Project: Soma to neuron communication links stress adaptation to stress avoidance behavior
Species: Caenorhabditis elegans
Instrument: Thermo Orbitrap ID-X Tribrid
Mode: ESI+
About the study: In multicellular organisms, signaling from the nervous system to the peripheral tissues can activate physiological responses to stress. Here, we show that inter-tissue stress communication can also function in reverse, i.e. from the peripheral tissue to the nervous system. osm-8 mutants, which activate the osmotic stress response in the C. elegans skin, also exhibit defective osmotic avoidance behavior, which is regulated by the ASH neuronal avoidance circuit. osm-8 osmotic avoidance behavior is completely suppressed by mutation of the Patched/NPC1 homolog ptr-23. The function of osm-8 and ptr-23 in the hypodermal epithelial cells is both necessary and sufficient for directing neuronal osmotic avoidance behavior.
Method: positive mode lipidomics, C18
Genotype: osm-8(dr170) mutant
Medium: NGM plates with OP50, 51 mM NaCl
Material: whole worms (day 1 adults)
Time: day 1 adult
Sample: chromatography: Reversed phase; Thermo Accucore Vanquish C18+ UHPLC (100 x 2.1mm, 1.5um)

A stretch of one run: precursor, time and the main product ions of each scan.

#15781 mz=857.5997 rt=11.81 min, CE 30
strong (>30%): 146.9818 570.5487 592.5291 716.5146 775.5935
medium (5-30%): 184.0736 673.5135 674.5236 687.0702

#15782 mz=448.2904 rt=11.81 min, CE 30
strong (>30%): 60.0432 78.9861 88.1120 113.0600

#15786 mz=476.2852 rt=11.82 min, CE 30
strong (>30%): 53.7336 56.1294 57.9406 82.5294 88.1114 98.6375 144.5347 193.7523 275.4472 292.9308

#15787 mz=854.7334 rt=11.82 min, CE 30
strong (>30%): 184.0730
medium (5-30%): 89.8225 388.2304 577.7250

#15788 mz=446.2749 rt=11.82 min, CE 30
strong (>30%): 73.1016 88.1119 137.0463 300.1001 400.2006

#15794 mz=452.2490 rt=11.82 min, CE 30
strong (>30%): 133.8651 136.6004

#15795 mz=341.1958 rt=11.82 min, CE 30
strong (>30%): 58.6118 111.2387 121.4120 127.0465 213.6773

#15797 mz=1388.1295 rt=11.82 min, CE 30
strong (>30%): 449.1031 608.5051 690.3478 857.4971

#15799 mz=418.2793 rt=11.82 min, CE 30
strong (>30%): 104.9062 113.9133 149.9100 243.0543 279.7620

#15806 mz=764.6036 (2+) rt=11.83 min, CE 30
strong (>30%): 184.0732
medium (5-30%): 511.3896 570.5534 592.5292 716.5251 717.5225 753.6149 775.5950 776.5948
weak (<5%): 185.0769

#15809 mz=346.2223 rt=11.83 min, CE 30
strong (>30%): 61.2843 64.1520 82.0323 106.1329 153.0783 160.3494

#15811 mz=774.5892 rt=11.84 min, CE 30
strong (>30%): 146.9816 592.5287 716.5187
medium (5-30%): 86.0963 184.0733 569.5413 570.5468 591.5217 715.5191
weak (<5%): 185.0769

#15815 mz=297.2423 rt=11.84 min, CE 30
strong (>30%): 66.0437 80.4157 88.7765 108.4131 112.5386 124.5887 161.6241 259.4249

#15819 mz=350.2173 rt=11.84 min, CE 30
strong (>30%): 100.7211 111.5858 135.6643 143.8946 158.4873 164.8994

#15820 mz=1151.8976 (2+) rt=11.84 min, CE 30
strong (>30%): 592.5286 716.5206 775.5959
medium (5-30%): 570.5474 571.5501 593.5334 717.5254 776.5942 1528.1896
weak (<5%): 741.7726 1049.0814 1455.4197

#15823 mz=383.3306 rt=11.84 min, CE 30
strong (>30%): 383.3297
medium (5-30%): 85.0493 148.5615 161.7275 206.4813

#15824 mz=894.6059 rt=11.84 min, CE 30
strong (>30%): 184.0733 307.2692 591.8993 715.2213

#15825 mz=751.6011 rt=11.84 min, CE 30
strong (>30%): 184.0732

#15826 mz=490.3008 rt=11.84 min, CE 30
strong (>30%): 110.9955 115.0165 156.9606 167.2180 189.7749 320.1064

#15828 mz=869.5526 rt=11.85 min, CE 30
strong (>30%): 184.0732
medium (5-30%): 300.0152 301.0132 464.3125 511.3887 512.3818 753.6130

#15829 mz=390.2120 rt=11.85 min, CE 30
strong (>30%): 149.0230
medium (5-30%): 57.9084 73.0908 87.0118 167.0340

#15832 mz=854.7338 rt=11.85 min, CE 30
strong (>30%): 184.0739
medium (5-30%): 98.3469 248.4283 258.4367 469.4511 655.8566

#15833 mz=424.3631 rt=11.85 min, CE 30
strong (>30%): 111.6865 358.1125

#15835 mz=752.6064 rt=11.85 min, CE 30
strong (>30%): 184.0733

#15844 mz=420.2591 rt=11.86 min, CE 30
strong (>30%): 63.9935 64.7712 65.4740 75.5525 87.8578 139.2133 149.4181

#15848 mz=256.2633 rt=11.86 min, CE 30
strong (>30%): 256.2630
medium (5-30%): 94.1882 102.6646 110.0721 124.3986 136.1381

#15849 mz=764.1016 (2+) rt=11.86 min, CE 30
strong (>30%): 184.0731
medium (5-30%): 511.3898 570.5461 592.5282 716.5214 753.6135 775.5970

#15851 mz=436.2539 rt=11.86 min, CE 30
strong (>30%): 56.9513 149.0238 169.6137 175.5038 384.6493

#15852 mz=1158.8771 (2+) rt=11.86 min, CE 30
strong (>30%): 184.0727 464.3134 511.3890 570.5520 1158.8818
medium (5-30%): 203.3860 465.3140 483.2155 512.3905 635.3433 810.5302 1037.7588 1052.7458

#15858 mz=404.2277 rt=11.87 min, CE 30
strong (>30%): 56.0464 56.2195 95.5435 108.5872 143.4083 323.7462 324.8054

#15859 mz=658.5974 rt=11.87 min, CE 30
strong (>30%): 71.0661 77.0502 89.0598 133.0861 231.9308 481.6887 620.4432

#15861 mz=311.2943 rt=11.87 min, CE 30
strong (>30%): 50.0623 51.9105 52.9353 56.8997 56.9172 57.0441 57.8972 62.9384 73.0864 82.9031 84.0884 113.9318 118.1184 124.1211 135.8263 177.0003 192.9470 201.7825 223.2394 233.8651 240.7732 242.2350 247.0282 259.0955 268.8789 282.7881 292.1010 293.0244 300.7189

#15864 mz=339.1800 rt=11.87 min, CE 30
strong (>30%): 59.9489 71.4401 92.8312 98.1711 134.2764 153.6076 187.6768 205.0116 274.9145

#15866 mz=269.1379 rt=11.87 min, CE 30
strong (>30%): 52.2297 62.0342 64.8484 79.6079 80.7769 83.8087 143.0383 153.9108

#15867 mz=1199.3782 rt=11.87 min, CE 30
strong (>30%): 135.1218 146.9820 152.9312 184.0742 377.2628 511.3939 716.5317 1021.1929

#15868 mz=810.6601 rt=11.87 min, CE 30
strong (>30%): 184.0733
medium (5-30%): 185.0766

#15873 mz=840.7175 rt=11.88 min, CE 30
strong (>30%): 184.0733
medium (5-30%): 134.0343 283.7980 320.3470 424.9634 453.9390

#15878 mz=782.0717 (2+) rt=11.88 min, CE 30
strong (>30%): 464.3148 511.3895
medium (5-30%): 152.1863 184.0737 294.5864 452.3172 512.3943 570.5489 810.5216 1167.8286 1366.1805 1473.0665

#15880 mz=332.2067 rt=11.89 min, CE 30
strong (>30%): 55.1472 62.0086 63.0522 65.6576 65.8258 88.1118 97.7164 189.4195 196.3384 286.5421 302.4614

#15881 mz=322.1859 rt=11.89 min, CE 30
strong (>30%): 66.0501 78.9081 231.2930 277.3081 315.0910
